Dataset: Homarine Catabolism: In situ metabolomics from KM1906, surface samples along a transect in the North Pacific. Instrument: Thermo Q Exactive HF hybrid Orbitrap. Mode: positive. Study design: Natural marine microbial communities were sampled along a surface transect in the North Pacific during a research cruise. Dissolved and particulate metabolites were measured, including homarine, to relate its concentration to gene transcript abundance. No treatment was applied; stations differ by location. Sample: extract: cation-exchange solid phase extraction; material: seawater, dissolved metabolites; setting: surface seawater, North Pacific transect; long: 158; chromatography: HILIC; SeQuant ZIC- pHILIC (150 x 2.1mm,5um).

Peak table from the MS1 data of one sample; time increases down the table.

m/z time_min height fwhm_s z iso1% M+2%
136.022 0.11 1.0e5 23 - - -
526.885 0.11 1.0e5 5 - - -
464.884 0.11 8.9e4 5 - - -
73.077 0.11 8.2e4 5 - - -
250.892 0.13 8.3e4 8 - - -
96.056 0.13 7.6e4 5 - - -
69.045 0.13 5.1e4 18 - - -
127.087 0.13 4.5e4 22 - - -
60.082 0.13 4.0e4 10 - - -
257.153 0.14 1.0e5 55 - - -
253.924 0.14 9.0e4 7 - - -
312.230 0.14 7.0e4 16 - - -
158.094 0.14 6.7e4 8 - - -
66.035 0.14 6.0e4 6 - - -
149.014 0.14 4.6e4 7 - - -
159.102 0.14 3.9e4 9 - - -
297.914 0.14 3.8e4 6 - - -
156.991 0.14 3.8e4 23 - - -
106.066 0.14 3.6e4 21 - - -
199.054 0.14 3.3e4 14 - - -
367.095 0.16 9.4e4 12 - - -
118.123 0.16 8.7e4 6 - - -
365.104 0.16 6.3e4 5 - - -
423.157 0.16 6.2e4 6 - - -
141.111 0.16 5.3e4 4 - - -
103.132 0.16 4.9e4 4 - - -
78.956 0.16 4.8e4 9 - - -
150.128 0.16 4.6e4 8 - - -
147.959 0.16 4.2e4 10 - - -
234.134 0.16 3.0e4 8 - - -
314.148 0.16 2.9e4 21 - - -
180.150 0.16 2.9e4 6 - - -
134.097 0.16 2.8e4 25 - - -
158.097 0.17 3.5e4 14 - - -
359.889 0.17 3.5e4 8 - - -
107.967 0.19 9.4e4 12 - - -
285.201 0.19 9.1e4 74 - - -
105.043 0.19 4.3e4 19 - - -
381.896 0.19 4.1e4 5 - - -
536.166 0.19 3.7e4 14 - - -
179.064 0.19 3.6e4 15 - - -
527.879 0.19 3.4e4 7 - - -
708.512 0.22 4.7e4 83 - - -
388.212 0.22 3.9e4 21 - - -
144.081 0.22 3.3e4 8 - - -
208.155 0.22 3.2e4 27 - - -
274.937 0.22 2.8e4 12 - - -
261.144 0.22 2.6e4 8 - - -
213.160 0.22 2.4e4 15 - - -
143.107 0.22 2.1e4 26 - - -
173.117 0.22 1.9e4 5 - - -
127.075 0.22 1.9e4 35 - - -
153.091 0.24 2.3e4 21 - - -
126.092 0.24 1.8e4 13 - - -
141.091 0.24 1.7e4 5 - - -
340.268 0.25 1.0e5 85 - - -
110.061 0.25 3.5e4 25 - - -
108.045 0.25 2.6e4 4 - - -
224.881 0.25 2.5e4 11 - - -
136.062 0.25 2.3e4 60 - - -
208.181 0.25 1.8e4 7 - - -
141.114 0.27 8.6e4 14 - - -
135.102 0.27 7.8e4 67 - - -
148.112 0.27 3.5e4 37 - - -
183.030 0.27 3.1e4 49 - - -
184.889 0.27 3.1e4 17 - - -
130.065 0.27 2.8e4 28 - - -
188.027 0.27 2.7e4 59 - - -
178.986 0.28 3.3e4 13 - - -
129.091 0.28 2.5e4 8 - - -
181.122 0.28 1.6e4 8 - - -
343.296 0.30 5.6e4 83 - - -
338.056 0.30 2.4e4 16 - - -
193.002 0.30 2.3e4 30 - - -
131.107 0.30 2.1e4 11 - - -
105.070 0.30 1.6e4 16 - - -
286.213 0.31 4.0e4 34 - - -
142.004 0.31 2.5e4 32 - - -
252.025 0.31 2.1e4 74 - - -
103.087 0.33 3.1e4 12 - - -
141.114 0.34 9.7e4 9 - - -
436.343 0.34 6.4e4 62 - - -
139.988 0.34 5.1e4 85 - - -
230.917 0.34 2.5e4 20 - - -
159.157 0.34 1.7e4 19 - - -
288.113 0.36 8.1e4 52 - - -
255.075 0.36 4.8e4 42 - - -
172.153 0.36 3.2e4 19 - - -
186.953 0.36 2.8e4 57 - - -
313.176 0.36 2.5e4 64 - - -
108.045 0.36 1.9e4 14 - - -
198.128 0.38 2.8e4 87 - - -
428.276 0.38 2.8e4 43 - - -
227.588 0.38 2.2e4 24 - - -
103.095 0.38 1.7e4 17 - - -
191.128 0.39 5.7e4 56 - - -
93.041 0.39 5.4e4 31 - - -
422.870 0.39 2.3e4 68 - - -
172.097 0.39 1.8e4 15 - - -
213.094 0.39 1.8e4 7 - - -
377.244 0.39 1.7e4 24 - - -
188.128 0.39 1.6e4 16 - - -
273.254 0.41 2.3e4 43 - - -
431.385 0.41 1.7e4 30 - - -
340.042 0.42 2.0e4 24 - - -
262.238 0.42 1.8e4 36 - - -
227.201 0.42 1.7e4 6 - - -
115.087 0.42 1.6e4 8 - - -
181.015 0.44 2.2e4 68 - - -
230.175 0.44 1.7e4 12 - - -
170.154 0.46 1.9e4 12 - - -
141.113 0.47 7.4e4 4 - - -
302.306 0.47 2.1e4 67 - - -
133.064 0.47 1.9e4 41 - - -
186.034 0.47 1.9e4 42 - - -
239.149 0.47 1.7e4 15 - - -
278.212 0.47 1.6e4 10 - - -
709.516 0.49 3.0e4 43 - - -
97.051 0.49 1.7e4 8 - - -
212.033 0.50 4.8e4 77 - - -
322.911 0.50 2.1e4 41 - - -
198.149 0.50 1.7e4 16 - - -
142.159 0.50 1.5e4 7 - - -
84.058 0.52 2.9e4 75 - - -
112.051 0.52 2.8e4 79 - - -
105.034 0.57 2.0e4 19 - - -
180.045 0.57 1.6e4 13 - - -
334.945 0.58 2.2e4 74 - - -
184.038 0.60 3.4e4 63 - - -
213.094 0.60 1.7e4 7 - - -
129.957 0.62 1.7e4 13 - - -
359.205 0.63 2.2e4 19 - - -
425.267 0.63 2.0e4 12 - - -
383.114 0.63 2.0e4 26 - - -
180.102 0.65 1.6e4 18 - - -
354.994 0.66 2.6e4 83 - - -
166.050 0.66 1.7e4 72 - - -
288.014 0.66 1.7e4 10 - - -
316.321 0.66 1.6e4 8 - - -
141.114 0.68 7.8e4 12 - - -
164.067 0.71 2.1e4 78 - - -
140.011 0.71 1.6e4 7 - - -
312.041 0.73 1.9e4 48 - - -
240.233 0.73 1.7e4 6 - - -
227.201 0.73 1.7e4 31 - - -
189.149 0.74 1.7e4 36 - - -
141.984 0.76 2.2e4 12 - - -
141.114 0.78 7.3e4 6 - - -
256.059 0.78 3.8e4 78 - - -
172.097 0.79 2.0e4 31 - - -
191.111 0.81 1.9e4 71 - - -
420.332 0.81 1.7e4 23 - - -
146.154 0.82 1.8e4 5 - - -
358.234 0.84 2.9e4 29 - - -
88.022 0.84 1.6e4 18 - - -
120.056 0.87 3.5e4 13 - - -
85.052 0.87 3.2e4 14 - - -
97.051 0.87 1.9e4 14 - - -
227.582 0.87 1.9e4 19 - - -
73.040 0.87 1.8e4 28 - - -
141.091 0.87 1.6e4 23 - - -
108.045 0.87 1.6e4 23 - - -
146.981 0.89 9.0e4 86 - - -
141.114 0.89 8.5e4 25 - - -
96.056 0.89 3.9e4 12 - - -
244.264 0.89 3.5e4 57 - - -
111.067 0.89 3.4e4 26 - - -
107.061 0.89 3.2e4 14 - - -
110.072 0.89 3.0e4 19 - - -
120.081 0.89 2.2e4 14 - - -
150.128 0.89 2.0e4 51 - - -
371.327 0.89 1.9e4 55 - - -
306.181 0.89 1.8e4 58 - - -
198.149 0.89 1.8e4 11 - - -
100.040 0.89 1.8e4 63 - - -
134.097 0.89 1.7e4 28 - - -
137.057 0.90 2.2e4 7 - - -
172.170 0.90 1.7e4 8 - - -
199.054 0.90 1.6e4 27 - - -
356.990 0.92 1.8e4 10 - - -
227.577 0.93 1.8e4 11 - - -
139.076 0.93 1.7e4 19 - - -
226.211 0.97 1.7e4 37 - - -
138.066 0.98 2.9e4 18 - - -
276.157 0.98 1.6e4 12 - - -
359.205 1.00 1.7e4 32 - - -
126.066 1.00 1.6e4 24 - - -
243.055 1.01 4.0e4 81 - - -
256.166 1.01 2.6e4 83 - - -
83.086 1.03 1.6e4 24 - - -
251.223 1.06 1.8e4 25 - - -
259.170 1.06 1.8e4 14 - - -
397.167 1.06 1.7e4 17 - - -
183.169 1.06 1.6e4 20 - - -
399.892 1.08 2.6e4 13 - - -
411.057 1.08 2.4e4 64 - - -
104.037 1.08 1.7e4 34 - - -
533.281 1.08 1.6e4 14 - - -
251.991 1.11 4.8e4 76 - - -
151.097 1.11 2.0e4 69 - - -
275.278 1.11 1.9e4 64 - - -
382.877 1.11 1.8e4 73 - - -
227.575 1.11 1.8e4 17 - - -
240.919 1.11 1.8e4 66 - - -
117.091 1.11 1.5e4 10 - - -
316.285 1.14 1.7e4 8 - - -
334.311 1.14 1.7e4 64 - - -
126.092 1.14 1.7e4 22 - - -
383.115 1.14 1.7e4 16 - - -
315.301 1.15 3.5e4 83 - - -
339.088 1.15 3.1e4 74 - - -
384.359 1.15 3.1e4 80 - - -
478.866 1.15 2.4e4 68 - - -
227.201 1.15 2.0e4 28 - - -
168.158 1.17 2.1e4 12 - - -
213.114 1.17 1.9e4 23 - - -
166.144 1.17 1.7e4 15 - - -
223.977 1.19 5.3e4 74 - - -
340.349 1.22 1.9e4 12 - - -
318.028 1.23 3.9e4 61 - - -
126.066 1.23 1.6e4 17 - - -
278.904 1.23 1.6e4 45 - - -
343.155 1.23 1.6e4 18 - - -
367.333 1.25 1.8e4 14 - - -
257.071 1.26 1.9e4 70 - - -
186.034 1.26 1.7e4 22 - - -
114.128 1.26 1.6e4 9 - - -
251.985 1.26 1.6e4 35 - - -
141.114 1.28 7.9e4 10 - - -
400.888 1.28 6.8e4 76 - - -
166.975 1.28 2.6e4 59 - - -
493.328 1.30 1.9e4 19 - - -
123.041 1.31 2.3e4 45 - - -
288.014 1.33 1.7e4 16 - - -
227.571 1.33 1.6e4 17 - - -
399.109 1.34 1.7e4 56 - - -
172.133 1.36 1.6e4 34 - - -
208.935 1.39 1.7e4 9 - - -
425.267 1.39 1.7e4 44 - - -
628.195 1.42 5.2e4 6 - - -
702.214 1.42 4.1e4 7 1 57 -
630.194 1.42 3.0e4 6 - - -
141.114 1.44 9.1e4 23 - - -
554.177 1.44 6.8e4 7 1 45 27
335.011 1.44 5.9e4 6 - - -
480.158 1.44 5.3e4 7 1 31 31
389.112 1.44 4.7e4 8 - - -
391.074 1.44 3.5e4 5 - - -
371.102 1.44 3.5e4 6 - - -
629.197 1.44 3.5e4 7 - - -
532.440 1.44 3.4e4 7 - - -
463.131 1.44 3.3e4 7 - - -
776.233 1.44 3.1e4 6 1 61 -
297.083 1.44 2.3e4 7 - - -
610.185 1.44 1.9e4 7 - - -
401.888 1.44 1.8e4 68 - - -
246.243 1.44 1.8e4 58 - - -
262.238 1.44 1.8e4 36 - - -
366.373 1.44 1.6e4 47 - - -
560.472 1.46 4.6e4 6 - - -
223.064 1.46 4.5e4 10 - - -
406.139 1.46 2.2e4 6 - - -
364.197 1.49 1.0e5 8 1 17 -
319.139 1.50 9.5e4 8 - - -
256.264 1.50 4.5e4 64 - - -
355.369 1.50 3.9e4 15 - - -
473.266 1.50 3.7e4 8 - - -
488.302 1.50 2.3e4 6 - - -
193.134 1.50 2.3e4 80 - - -
284.295 1.50 1.7e4 52 - - -
172.097 1.50 1.7e4 22 - - -
228.105 1.52 3.8e4 9 - - -
268.155 1.52 3.5e4 6 - - -
273.097 1.52 2.2e4 6 - - -
384.146 1.52 2.1e4 76 - - -
190.050 1.54 4.4e4 19 - - -
277.129 1.54 4.0e4 9 - - -
150.027 1.54 3.7e4 11 - - -
195.123 1.54 2.8e4 48 - - -
281.139 1.54 2.0e4 10 - - -
280.176 1.55 8.3e4 7 - - -
322.186 1.55 5.7e4 8 - - -
266.160 1.55 3.9e4 11 - - -
258.054 1.55 3.1e4 5 - - -
292.176 1.55 2.4e4 7 - - -
282.170 1.55 2.4e4 9 - - -
157.050 1.55 2.3e4 9 - - -
343.154 1.55 1.7e4 10 - - -
250.165 1.57 6.6e4 10 - - -
354.099 1.57 5.8e4 22 - - -
267.196 1.57 5.8e4 9 - - -
199.170 1.57 5.5e4 8 - - -
258.207 1.57 4.8e4 10 - - -
294.155 1.57 4.0e4 9 - - -
279.181 1.57 3.9e4 9 - - -
250.202 1.57 3.8e4 8 - - -
202.181 1.57 3.7e4 15 - - -
284.222 1.57 3.4e4 11 - - -
308.207 1.57 3.4e4 17 - - -
302.197 1.57 3.3e4 13 - - -
189.149 1.57 2.3e4 8 - - -
249.206 1.57 2.2e4 7 - - -
171.138 1.58 7.3e4 11 - - -
292.223 1.58 6.5e4 10 - - -
185.154 1.58 5.7e4 10 - - -
293.196 1.58 4.9e4 10 - - -
234.170 1.58 4.4e4 8 - - -
256.191 1.58 3.8e4 14 - - -
283.166 1.58 3.2e4 9 - - -
254.139 1.58 2.9e4 10 - - -
195.138 1.60 1.0e5 15 - - -
157.123 1.60 8.2e4 9 - - -
261.121 1.60 7.5e4 20 - - -
236.165 1.60 7.1e4 11 - - -
213.149 1.60 5.3e4 13 - - -
233.175 1.60 5.2e4 9 - - -
77.039 1.60 4.7e4 7 - - -
288.181 1.60 4.5e4 14 - - -
221.154 1.60 4.5e4 14 - - -
116.071 1.60 3.7e4 12 - - -
449.155 1.60 3.2e4 9 - - -
167.143 1.60 2.7e4 9 - - -
149.133 1.60 1.8e4 6 - - -
230.175 1.61 1.0e5 13 - - -
236.072 1.61 9.8e4 14 - - -
272.143 1.61 8.3e4 11 - - -
227.103 1.61 8.0e4 7 - - -
287.179 1.61 7.4e4 15 - - -
199.133 1.61 6.1e4 22 - - -
310.223 1.61 5.8e4 11 - - -
244.155 1.61 5.5e4 13 - - -
328.223 1.61 5.2e4 9 - - -
277.098 1.61 5.1e4 11 - - -
296.207 1.61 4.6e4 11 - - -
391.961 1.61 4.5e4 10 - - -
274.165 1.61 3.8e4 14 - - -
294.191 1.61 3.6e4 8 - - -
249.185 1.61 3.5e4 16 - - -
283.133 1.61 3.5e4 6 - - -
397.142 1.61 3.2e4 6 - - -
272.222 1.61 2.9e4 9 - - -
236.150 1.61 2.9e4 7 - - -
444.199 1.61 2.8e4 5 - - -
252.046 1.61 2.3e4 8 - - -
98.061 1.61 2.2e4 9 - - -
272.150 1.61 2.2e4 6 - - -
233.112 1.63 8.8e4 16 - - -
216.160 1.63 8.7e4 15 - - -
91.042 1.63 8.5e4 17 - - -
109.065 1.63 8.0e4 30 - - -
172.170 1.63 7.5e4 15 - - -
77.039 1.63 6.1e4 16 - - -
211.170 1.63 4.3e4 12 - - -
105.043 1.63 3.9e4 13 - - -
246.134 1.63 3.9e4 11 - - -
469.939 1.63 3.6e4 5 - - -
324.238 1.63 3.2e4 10 - - -
207.018 1.63 3.1e4 37 - - -
280.212 1.64 9.6e4 10 - - -
309.227 1.64 6.1e4 8 - - -
249.170 1.64 5.0e4 10 - - -
140.011 1.64 3.3e4 7 - - -
219.048 1.64 2.6e4 6 - - -
219.159 1.64 1.9e4 6 - - -
266.196 1.66 9.8e4 7 - - -
294.952 1.66 9.3e4 79 - - -
111.081 1.66 9.1e4 22 - - -
98.985 1.66 8.2e4 13 - - -
225.149 1.66 7.7e4 12 - - -
131.107 1.66 6.1e4 17 - - -
105.070 1.66 5.8e4 29 - - -
326.254 1.66 5.6e4 7 - - -
119.086 1.66 5.4e4 29 - - -
261.110 1.66 5.4e4 10 - - -
254.175 1.66 5.0e4 8 - - -
107.061 1.66 5.0e4 5 - - -
294.228 1.66 4.7e4 7 - - -
314.233 1.66 3.6e4 11 - - -
209.117 1.66 3.4e4 8 - - -
237.185 1.66 2.5e4 13 - - -
301.159 1.66 2.3e4 9 - - -
313.997 1.67 8.8e4 13 - - -
177.149 1.67 8.6e4 6 - - -
165.091 1.67 8.3e4 19 - - -
155.070 1.67 6.4e4 10 - - -
105.045 1.67 5.5e4 18 - - -
96.056 1.67 5.1e4 5 - - -
69.045 1.67 4.6e4 6 - - -
269.175 1.67 4.4e4 10 - - -
193.123 1.67 4.0e4 7 - - -
227.128 1.67 3.5e4 12 - - -
240.181 1.67 3.4e4 5 - - -
192.123 1.67 3.1e4 7 - - -
316.189 1.69 8.9e4 13 - - -
147.102 1.69 8.5e4 5 - - -
285.189 1.69 8.4e4 12 - - -
143.154 1.69 8.1e4 434 - - -
183.138 1.69 7.9e4 11 - - -
178.123 1.69 7.6e4 11 - - -
250.051 1.69 7.5e4 10 - - -
